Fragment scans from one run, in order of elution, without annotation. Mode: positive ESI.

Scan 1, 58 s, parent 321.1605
102.055,"3.9"
110.072,"41.4"
112.085,"4.6"
116.071,"23.6"
127.089,"7.1"
129.104,"3.8"
136.076,"5.0"
155.086,"4.0"
216.104,"4.5"
233.129,"19.2"
234.128,"4.2"
260.143,"4.6"
261.125,"100.0"
262.128,"13.8"
266.163,"6.4"
276.148,"4.1"
303.149,"14.0"
313.186,"4.0"

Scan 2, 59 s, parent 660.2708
97.028,"7.5"
115.041,"10.7"
133.049,"3.0"
184.135,"4.1"
200.130,"10.5"
201.136,"2.7"
210.111,"4.4"
211.060,"4.8"
218.141,"8.4"
228.121,"9.5"
246.134,"100.0"
247.140,"7.2"
248.136,"2.6"
264.147,"6.0"
360.164,"2.7"
378.179,"11.0"
396.188,"3.9"
642.256,"2.7"

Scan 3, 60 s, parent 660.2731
85.027,"2.7"
97.030,"14.6"
115.038,"9.3"
132.102,"4.2"
133.048,"7.0"
144.105,"2.8"
200.129,"19.5"
210.113,"3.4"
218.139,"11.6"
228.124,"13.4"
246.134,"100.0"
247.138,"17.6"
248.138,"3.2"
264.144,"8.8"
332.169,"5.6"
378.175,"9.0"
510.220,"5.9"
642.268,"3.0"

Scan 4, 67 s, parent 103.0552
76.032,"3.7"
77.039,"100.0"
78.044,"7.3"
95.051,"20.6"
103.055,"22.2"

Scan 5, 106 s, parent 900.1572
114.058,"2.4"
116.071,"46.7"
136.075,"26.2"
220.094,"2.3"
243.123,"2.5"
279.135,"100.0"
280.136,"17.7"
415.148,"2.1"
422.914,"2.1"
479.233,"2.5"
508.170,"2.1"
516.726,"2.2"
517.171,"2.4"
640.285,"2.2"
669.278,"2.4"
784.645,"2.3"

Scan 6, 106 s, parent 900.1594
114.056,"3.2"
116.072,"56.4"
132.065,"2.7"
136.076,"16.9"
215.137,"2.1"
262.111,"10.6"
279.135,"100.0"
280.139,"19.5"
281.142,"5.1"
701.353,"2.3"
709.645,"2.1"

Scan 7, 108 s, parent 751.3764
94.029,"13.6"
244.169,"47.8"
248.123,"11.7"
279.133,"15.6"
301.115,"26.1"
301.188,"25.8"
378.140,"15.6"
380.152,"20.3"
405.795,"13.9"
407.049,"12.8"
417.178,"11.7"
456.738,"15.0"
460.140,"15.0"
504.684,"19.2"
515.275,"12.5"
523.914,"13.1"
622.192,"12.5"
751.378,"100.0"

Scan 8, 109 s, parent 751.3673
187.074,"15.3"
204.054,"13.4"
242.088,"16.6"
244.139,"16.6"
244.166,"50.7"
361.035,"17.4"
378.180,"13.9"
380.156,"18.5"
382.070,"18.8"
382.160,"15.8"
389.285,"13.6"
451.197,"17.7"
519.056,"14.4"
525.228,"15.3"
552.340,"14.2"
569.185,"14.2"
597.143,"15.8"
751.370,"100.0"

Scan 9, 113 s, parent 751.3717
242.158,"10.5"
244.165,"15.2"
283.105,"25.0"
286.094,"9.9"
301.190,"53.2"
302.196,"20.1"
380.155,"12.7"
443.113,"11.3"
451.200,"15.6"
469.279,"33.1"
470.286,"16.2"
514.054,"10.5"
526.292,"18.7"
527.302,"10.3"
569.613,"10.7"
606.317,"11.9"
733.149,"12.5"
751.374,"100.0"

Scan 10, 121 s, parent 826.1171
188.071,"35.0"
189.076,"2.5"
203.053,"2.6"
205.096,"14.0"
206.100,"5.1"
207.064,"2.5"
262.103,"2.5"
280.115,"6.2"
298.024,"2.6"
355.172,"2.9"
523.113,"2.7"
587.006,"2.5"
622.026,"100.0"
623.025,"17.3"
644.007,"2.5"
644.056,"2.5"
677.930,"2.9"
724.211,"2.5"

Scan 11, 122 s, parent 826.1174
146.062,"3.8"
188.072,"36.0"
189.075,"7.5"
205.099,"14.6"
206.101,"3.0"
540.001,"3.0"
622.028,"100.0"
623.032,"11.9"
624.032,"2.4"

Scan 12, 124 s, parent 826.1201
146.061,"2.8"
188.072,"34.9"
189.075,"4.4"
205.098,"11.5"
622.030,"100.0"
623.034,"15.7"
624.023,"2.6"

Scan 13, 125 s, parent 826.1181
146.062,"3.6"
188.071,"34.0"
189.075,"4.4"
205.099,"14.0"
206.103,"2.1"
280.120,"2.5"
540.007,"3.4"
622.029,"100.0"
623.034,"14.1"
624.034,"3.0"

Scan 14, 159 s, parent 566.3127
86.097,"13.9"
155.083,"8.2"
169.135,"100.0"
170.138,"10.6"
197.130,"23.9"
241.084,"8.3"
310.215,"6.2"
312.168,"6.3"
329.193,"13.4"
338.134,"54.6"
409.210,"34.7"
410.211,"6.8"
410.252,"10.4"
437.206,"33.2"
438.210,"15.1"
446.278,"9.1"
525.316,"26.3"
526.316,"11.3"

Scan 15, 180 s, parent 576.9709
86.096,"33.8"
110.072,"26.1"
116.073,"34.6"
136.078,"22.9"
142.089,"14.9"
155.084,"13.1"
169.099,"11.5"
183.148,"14.3"
187.108,"100.0"
188.113,"12.4"
215.106,"16.7"
230.116,"38.7"
251.155,"10.2"
337.219,"13.6"
344.141,"17.4"
364.236,"11.2"
366.181,"9.5"
447.269,"15.9"

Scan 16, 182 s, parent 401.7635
86.099,"15.3"
110.072,"55.2"
166.061,"22.0"
167.066,"11.1"
178.139,"26.1"
183.148,"19.2"
211.147,"20.7"
223.158,"36.3"
229.155,"100.0"
230.155,"21.0"
234.128,"29.2"
251.153,"95.5"
252.159,"15.4"
261.134,"47.8"
279.146,"39.3"
364.237,"56.8"
365.238,"22.0"
376.203,"31.0"

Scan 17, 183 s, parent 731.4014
116.071,"48.6"
136.074,"17.4"
183.153,"18.9"
187.147,"36.8"
211.150,"16.8"
213.123,"34.6"
215.138,"35.5"
217.134,"26.4"
245.131,"100.0"
263.138,"23.7"
316.197,"16.3"
326.220,"27.1"
360.194,"78.1"
523.256,"29.7"
523.294,"17.0"
524.290,"18.9"
538.606,"14.8"
548.793,"15.3"

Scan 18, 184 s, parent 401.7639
86.097,"13.1"
110.073,"20.3"
166.062,"21.4"
178.136,"8.4"
183.150,"8.9"
223.156,"35.3"
229.156,"73.5"
230.160,"9.5"
234.126,"19.6"
251.151,"100.0"
252.155,"21.0"
261.135,"20.5"
279.149,"10.6"
319.218,"7.3"
364.235,"68.3"
365.237,"15.4"
376.199,"44.3"
377.199,"8.0"

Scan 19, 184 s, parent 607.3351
136.077,"15.0"
155.081,"9.5"
183.150,"6.5"
185.167,"13.4"
213.088,"15.0"
213.160,"18.8"
217.134,"11.0"
230.115,"100.0"
231.118,"19.7"
245.130,"5.6"
252.136,"5.8"
337.225,"26.7"
338.229,"6.5"
365.219,"16.0"
376.227,"7.6"
399.203,"9.6"
581.342,"6.4"
594.325,"11.4"

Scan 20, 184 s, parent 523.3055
86.096,"17.5"
110.072,"58.6"
115.089,"11.6"
183.151,"9.7"
212.129,"9.3"
223.154,"12.2"
229.156,"100.0"
230.161,"16.5"
244.093,"19.1"
251.149,"10.0"
404.190,"10.0"
441.715,"12.3"
449.229,"14.1"
461.278,"9.1"
466.243,"26.6"
476.230,"43.9"
489.292,"11.8"
494.232,"39.2"

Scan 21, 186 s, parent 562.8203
86.096,"8.7"
126.055,"8.6"
171.151,"20.3"
172.152,"8.3"
184.137,"6.7"
197.130,"7.3"
199.145,"38.2"
200.149,"17.4"
209.091,"8.0"
217.134,"7.4"
227.106,"9.6"
245.114,"100.0"
298.211,"8.2"
342.183,"31.7"
343.192,"6.8"
358.209,"8.8"
455.264,"23.6"
486.258,"8.4"

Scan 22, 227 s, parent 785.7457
86.095,"15.5"
102.058,"14.5"
155.116,"21.2"
183.156,"24.1"
200.141,"100.0"
201.143,"31.0"
228.137,"15.0"
229.140,"15.5"
230.116,"12.9"
250.119,"17.6"
369.213,"13.6"
391.235,"13.5"
540.268,"19.8"
540.768,"13.3"
681.366,"17.4"
709.686,"15.3"
710.036,"22.1"
711.024,"25.7"

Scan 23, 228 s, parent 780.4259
86.098,"13.3"
183.111,"13.5"
200.141,"100.0"
228.134,"35.2"
264.147,"12.9"
285.154,"12.2"
326.164,"15.9"
394.737,"12.9"
403.233,"11.2"
466.226,"11.3"
475.220,"14.9"
517.287,"13.5"
540.270,"34.2"
540.771,"21.8"
626.354,"11.7"
627.354,"12.9"
709.702,"23.5"
710.036,"15.2"

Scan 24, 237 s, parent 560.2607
129.106,"3.1"
206.056,"2.3"
247.117,"2.2"
283.123,"2.6"
292.116,"2.5"
318.859,"2.3"
337.246,"2.5"
360.148,"3.2"
379.858,"2.8"
384.835,"2.9"
402.893,"2.2"
426.746,"2.4"
458.810,"2.2"
483.275,"2.3"
500.196,"2.6"
530.086,"2.4"
557.248,"3.1"
560.265,"100.0"

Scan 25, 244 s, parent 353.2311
81.035,"11.6"
94.068,"11.6"
95.088,"11.9"
115.062,"16.3"
136.917,"9.9"
143.080,"12.6"
147.079,"10.9"
163.002,"9.9"
210.095,"11.1"
211.144,"12.1"
231.033,"12.3"
255.810,"10.6"
264.046,"12.3"
271.934,"16.8"
289.952,"12.6"
299.985,"10.4"
334.940,"12.1"
353.228,"100.0"

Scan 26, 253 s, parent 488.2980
140.071,"4.5"
184.073,"6.1"
185.129,"6.7"
192.869,"8.3"
227.108,"10.7"
228.150,"5.1"
231.099,"6.2"
232.946,"6.2"
318.118,"8.4"
325.092,"4.6"
331.230,"5.1"
346.102,"4.8"
350.888,"8.1"
352.999,"5.6"
378.061,"7.3"
414.259,"5.6"
470.284,"9.7"
488.297,"100.0"

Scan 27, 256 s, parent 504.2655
110.060,"4.2"
111.050,"4.9"
148.012,"4.9"
188.922,"4.1"
270.936,"6.0"
284.874,"5.3"
299.122,"4.7"
347.004,"4.5"
352.964,"4.1"
404.810,"4.4"
406.261,"4.0"
415.209,"4.0"
460.270,"4.8"
469.248,"4.6"
486.253,"9.2"
487.254,"4.5"
502.319,"9.1"
504.262,"100.0"

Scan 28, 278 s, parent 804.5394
98.026,"9.6"
116.070,"10.6"
181.108,"10.2"
201.099,"10.0"
240.140,"11.6"
299.122,"11.9"
332.923,"10.0"
357.030,"10.8"
362.958,"10.2"
372.822,"19.8"
387.244,"10.2"
491.305,"10.2"
507.801,"10.4"
655.384,"10.8"
720.875,"10.2"
788.034,"12.3"
798.208,"13.1"
804.535,"100.0"

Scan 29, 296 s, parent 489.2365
80.949,"38.2"
241.196,"11.3"
355.264,"21.8"
356.265,"17.4"
411.217,"12.1"
429.237,"15.5"
431.273,"61.2"
432.270,"10.6"
433.246,"37.1"
447.241,"100.0"
449.288,"13.3"
453.202,"13.5"
453.259,"62.4"
454.267,"46.4"
460.240,"11.5"
465.251,"57.4"
466.244,"11.3"
489.231,"18.5"

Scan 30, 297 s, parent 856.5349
414.302,"21.9"
426.965,"13.8"
429.235,"19.9"
431.277,"13.4"
432.285,"15.0"
447.244,"93.6"
448.250,"38.2"
453.258,"72.5"
454.253,"19.2"
465.166,"15.4"
465.248,"100.0"
466.256,"40.8"
471.265,"15.4"
483.267,"18.7"
514.714,"15.9"
663.194,"14.1"
709.876,"14.3"
856.537,"54.5"

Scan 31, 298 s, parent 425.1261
85.010,"8.2"
121.100,"13.5"
147.117,"8.1"
171.114,"13.5"
183.118,"16.6"
187.148,"14.9"
227.183,"13.2"
243.172,"8.9"
245.164,"8.1"
247.169,"26.0"
256.980,"8.6"
258.096,"8.9"
316.986,"9.6"
338.255,"11.6"
355.264,"100.0"
356.263,"32.5"
395.077,"9.4"
411.225,"20.2"

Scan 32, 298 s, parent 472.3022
82.944,"9.6"
135.117,"10.7"
145.104,"10.9"
227.148,"9.4"
244.164,"12.7"
295.239,"10.7"
355.261,"46.4"
356.266,"26.7"
364.150,"11.6"
403.045,"10.3"
411.213,"9.2"
417.245,"16.2"
431.280,"100.0"
432.286,"21.7"
448.240,"13.8"
449.292,"10.1"
465.258,"19.7"
472.301,"78.1"

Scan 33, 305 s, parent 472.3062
80.951,"9.8"
194.932,"7.1"
289.902,"6.7"
336.921,"8.1"
339.268,"6.2"
341.219,"6.4"
395.234,"10.3"
397.263,"20.2"
410.048,"9.1"
410.161,"7.4"
413.245,"9.3"
431.281,"13.0"
432.236,"7.1"
436.280,"9.1"
449.263,"21.8"
450.302,"8.3"
454.289,"22.1"
472.303,"100.0"

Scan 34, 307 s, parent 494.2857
145.908,"6.4"
185.013,"8.2"
271.881,"7.4"
282.002,"6.6"
304.902,"7.6"
349.187,"7.2"
354.865,"10.8"
355.266,"13.6"
367.186,"8.8"
414.475,"7.6"
433.227,"8.8"
447.241,"15.0"
449.247,"9.0"
464.275,"7.0"
466.256,"6.0"
469.261,"8.0"
491.234,"7.2"
494.288,"100.0"

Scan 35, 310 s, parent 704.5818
80.948,"12.9"
107.965,"8.3"
161.022,"8.1"
184.073,"100.0"
230.895,"7.2"
242.967,"8.1"
472.843,"9.7"
495.277,"10.7"
589.036,"12.7"
590.334,"7.8"
592.730,"8.3"
605.826,"7.6"
613.149,"9.7"
615.226,"12.1"
644.006,"24.9"
645.008,"8.1"
662.175,"7.6"
701.200,"10.1"

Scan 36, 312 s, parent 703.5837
86.096,"8.2"
89.063,"9.8"
184.074,"100.0"
185.081,"8.0"
187.148,"12.5"
224.939,"15.6"
226.947,"10.4"
233.165,"7.2"
377.242,"7.8"
414.837,"10.0"
417.444,"7.0"
530.816,"10.7"
538.878,"7.6"
584.180,"7.0"
629.700,"8.2"
644.023,"31.6"
645.012,"9.6"
687.116,"9.0"

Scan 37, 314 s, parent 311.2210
93.071,"8.7"
99.026,"10.3"
169.091,"6.5"
186.920,"5.3"
187.035,"6.6"
194.910,"6.1"
204.934,"7.9"
216.045,"7.2"
229.047,"6.6"
229.888,"6.3"
252.893,"7.0"
255.110,"5.9"
256.930,"9.4"
269.026,"4.8"
290.952,"10.2"
298.923,"6.1"
311.219,"100.0"

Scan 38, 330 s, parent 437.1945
106.952,"7.9"
166.073,"10.1"
186.943,"5.2"
189.005,"8.4"
239.142,"7.7"
254.900,"5.6"
255.865,"3.7"
256.884,"3.7"
282.956,"4.4"
298.896,"5.6"
318.969,"5.9"
345.778,"4.0"
346.796,"8.0"
417.155,"8.7"
433.962,"4.0"
435.251,"4.7"
437.190,"100.0"

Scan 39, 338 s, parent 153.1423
77.040,"6.4"
91.053,"9.2"
96.081,"19.1"
97.937,"10.1"
111.087,"8.1"
124.069,"9.4"
125.113,"8.8"
153.139,"100.0"

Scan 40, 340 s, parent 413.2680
90.975,"7.0"
119.086,"23.3"
139.116,"9.6"
158.964,"6.0"
186.136,"6.7"
204.883,"5.4"
213.157,"6.9"
220.936,"5.5"
225.150,"8.7"
242.902,"5.2"
248.885,"7.7"
278.979,"5.7"
321.177,"8.2"
321.942,"6.0"
335.857,"7.2"
363.245,"6.2"
392.938,"7.2"
413.266,"100.0"

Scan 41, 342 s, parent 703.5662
86.098,"11.0"
124.017,"7.3"
124.999,"11.8"
184.075,"100.0"
185.093,"5.8"
215.066,"6.5"
216.100,"7.7"
226.952,"11.5"
235.993,"5.9"
236.932,"6.5"
322.091,"6.5"
330.857,"5.1"
380.861,"9.3"
390.883,"5.2"
571.244,"6.9"
571.324,"5.6"
588.990,"6.0"
701.322,"5.6"

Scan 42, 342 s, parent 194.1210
95.048,"7.5"
98.063,"5.0"
107.050,"35.7"
113.065,"12.2"
135.045,"100.0"
136.049,"11.7"
137.107,"7.2"
154.075,"9.2"
194.124,"21.5"

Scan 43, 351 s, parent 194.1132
84.960,"5.4"
107.051,"70.5"
108.999,"8.4"
111.062,"9.2"
118.039,"5.3"
124.052,"5.0"
135.044,"100.0"
136.046,"3.6"

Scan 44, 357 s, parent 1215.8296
431.259,"4.9"
437.264,"12.8"
438.272,"2.3"
823.539,"100.0"
824.543,"50.7"
825.548,"13.1"
826.546,"4.1"
827.535,"3.0"
829.559,"26.0"
830.567,"4.4"

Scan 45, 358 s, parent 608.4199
135.120,"2.7"
201.160,"3.7"
215.178,"2.9"
357.279,"100.0"
358.282,"28.2"
359.286,"3.4"
394.264,"4.4"
403.265,"3.4"
403.770,"2.9"
412.271,"3.4"
412.780,"2.7"
413.236,"3.9"
431.249,"9.7"
449.258,"19.6"
450.257,"7.2"
467.267,"19.0"
599.910,"3.4"
608.424,"3.1"

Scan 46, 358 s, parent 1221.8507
435.240,"2.3"
437.267,"59.8"
438.268,"15.9"
439.278,"8.1"
455.274,"3.1"
635.380,"2.3"
823.547,"2.8"
824.546,"14.1"
825.552,"16.0"
826.549,"4.7"
827.534,"6.7"
828.542,"3.3"
829.556,"100.0"
830.559,"51.4"
831.562,"14.8"
832.575,"6.1"

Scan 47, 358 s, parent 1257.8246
473.242,"100.0"
474.246,"32.3"
475.239,"27.5"
476.243,"5.7"
829.556,"7.6"
861.488,"2.7"
865.533,"9.3"
866.537,"4.7"
867.532,"3.1"

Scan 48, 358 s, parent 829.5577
184.077,"4.4"
415.284,"8.2"
416.253,"4.0"
432.258,"2.2"
433.295,"4.6"
435.250,"3.3"
437.194,"18.9"
437.266,"100.0"
438.202,"8.3"
438.267,"25.3"
439.206,"3.2"
439.277,"21.9"
440.284,"8.1"
455.275,"2.9"
456.276,"2.0"
618.373,"3.7"

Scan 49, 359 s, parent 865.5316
82.946,"5.5"
83.085,"3.5"
337.272,"11.7"
415.299,"3.5"
437.262,"18.7"
439.278,"3.9"
473.242,"100.0"
474.244,"40.4"
475.240,"26.8"
476.234,"10.9"
478.303,"10.6"
479.213,"4.0"
479.252,"4.0"
717.645,"4.9"
768.082,"3.7"
794.678,"3.5"
824.547,"3.8"
825.544,"4.6"

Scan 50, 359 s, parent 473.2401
80.949,"56.5"
82.944,"21.8"
195.076,"9.1"
255.989,"9.5"
315.129,"8.3"
357.268,"8.5"
395.234,"19.9"
415.282,"100.0"
416.287,"22.0"
417.277,"8.3"
431.254,"37.8"
432.242,"8.5"
433.243,"9.1"
433.296,"19.1"
437.260,"24.9"
438.272,"9.3"
449.261,"33.0"
471.312,"8.7"

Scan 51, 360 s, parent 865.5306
80.948,"20.4"
319.262,"4.1"
416.988,"3.8"
437.259,"18.3"
441.899,"5.1"
473.243,"100.0"
474.242,"27.8"
475.242,"22.7"
475.792,"5.3"
476.189,"3.9"
476.249,"9.2"
478.309,"4.2"
509.312,"3.8"
584.312,"3.6"
590.226,"4.6"
674.318,"3.8"
824.551,"8.9"
825.543,"6.7"

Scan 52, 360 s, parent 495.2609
83.090,"13.9"
166.962,"11.2"
179.109,"10.4"
233.150,"9.4"
304.906,"9.6"
357.273,"8.7"
385.258,"8.9"
411.203,"13.9"
413.180,"9.1"
431.191,"8.7"
431.766,"12.3"
432.253,"10.0"
437.264,"100.0"
438.266,"22.9"
449.263,"12.1"
450.259,"11.2"
459.275,"14.3"
467.299,"12.9"

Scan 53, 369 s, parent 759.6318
128.952,"6.7"
146.979,"10.6"
184.076,"100.0"
200.950,"6.9"
221.136,"7.5"
226.943,"7.5"
227.942,"8.1"
346.923,"10.4"
351.929,"6.4"
437.182,"11.4"
486.973,"6.7"
550.737,"10.2"
574.509,"12.5"
616.459,"7.5"
648.781,"9.2"
705.061,"9.6"
738.994,"7.1"
741.622,"7.5"

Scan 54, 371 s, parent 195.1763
83.049,"10.2"
95.085,"5.5"
105.042,"11.7"
107.050,"90.7"
108.053,"7.3"
124.088,"12.6"
135.045,"100.0"
136.031,"6.7"
139.109,"10.6"
154.075,"14.9"
156.082,"5.3"
156.888,"8.0"

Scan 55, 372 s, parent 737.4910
120.083,"10.4"
128.953,"15.4"
142.814,"14.7"
184.074,"100.0"
185.075,"19.8"
264.926,"17.0"
306.278,"11.6"
310.856,"9.4"
364.823,"20.8"
460.247,"12.7"
485.193,"12.2"
557.192,"13.2"
592.709,"11.6"
634.946,"16.7"
699.104,"9.1"
706.872,"24.6"
734.560,"10.4"
737.491,"16.5"

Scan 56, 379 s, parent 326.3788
83.088,"5.5"
111.046,"5.5"
128.955,"4.9"
172.950,"6.5"
175.152,"3.1"
184.884,"3.3"
186.222,"10.8"
195.087,"5.8"
231.210,"4.2"
250.049,"3.4"
278.171,"4.7"
311.158,"4.2"
326.377,"100.0"

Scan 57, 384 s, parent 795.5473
90.978,"15.6"
146.980,"24.9"
158.963,"32.9"
184.071,"19.2"
185.120,"15.6"
200.949,"16.4"
226.952,"26.3"
347.022,"14.0"
410.883,"15.3"
527.791,"16.7"
542.499,"15.9"
542.582,"14.0"
543.496,"28.0"
666.475,"21.6"
667.489,"24.9"
725.563,"20.8"
793.627,"16.4"
795.542,"100.0"

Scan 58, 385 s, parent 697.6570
90.977,"7.8"
116.071,"8.0"
121.059,"8.7"
128.955,"22.2"
184.076,"100.0"
226.952,"10.8"
229.148,"8.2"
262.923,"6.7"
280.903,"8.0"
283.970,"6.7"
293.173,"6.9"
323.169,"7.3"
339.310,"7.4"
342.893,"7.3"
360.324,"69.5"
361.323,"8.3"
362.334,"9.2"
491.318,"8.2"

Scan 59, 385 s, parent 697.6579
158.967,"8.7"
173.078,"5.8"
184.075,"84.9"
184.892,"5.9"
200.959,"4.8"
216.921,"5.4"
226.950,"8.4"
299.087,"4.5"
360.176,"4.9"
360.323,"100.0"
361.325,"17.7"
370.168,"5.7"
372.903,"5.4"
385.827,"4.6"
445.921,"5.8"
446.903,"4.5"
487.139,"4.8"
696.102,"7.2"

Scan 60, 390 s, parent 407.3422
104.105,"8.9"
123.057,"9.7"
123.074,"8.5"
132.995,"14.0"
178.118,"8.5"
184.074,"20.0"
184.979,"13.8"
216.973,"8.7"
264.267,"8.5"
339.191,"20.3"
340.195,"8.0"
365.269,"12.6"
369.155,"12.1"
376.196,"7.7"
392.267,"9.2"
405.173,"8.7"
405.258,"14.7"
407.344,"100.0"

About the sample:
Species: Prevotella sp. oral taxon 317
Acquired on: maXis
Preparation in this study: Cultures frozen, freeze-thawed, extracted with methanol, dried and resuspended in 50% methanol with sulfadimethoxine. Thermo UltiMate UPLC, Kinetex polar C18, Bruker maXis HD Q-ToF, positive ESI MS/MS.
Sample: time: 72 h anaerobic incubation; method: polar C18 reverse phase, positive ESI, maXis Q-ToF; material: bacterial culture; strain: Prevotella sp. F0108; extract: methanol; medium: fecal culture medium with bile salts
Data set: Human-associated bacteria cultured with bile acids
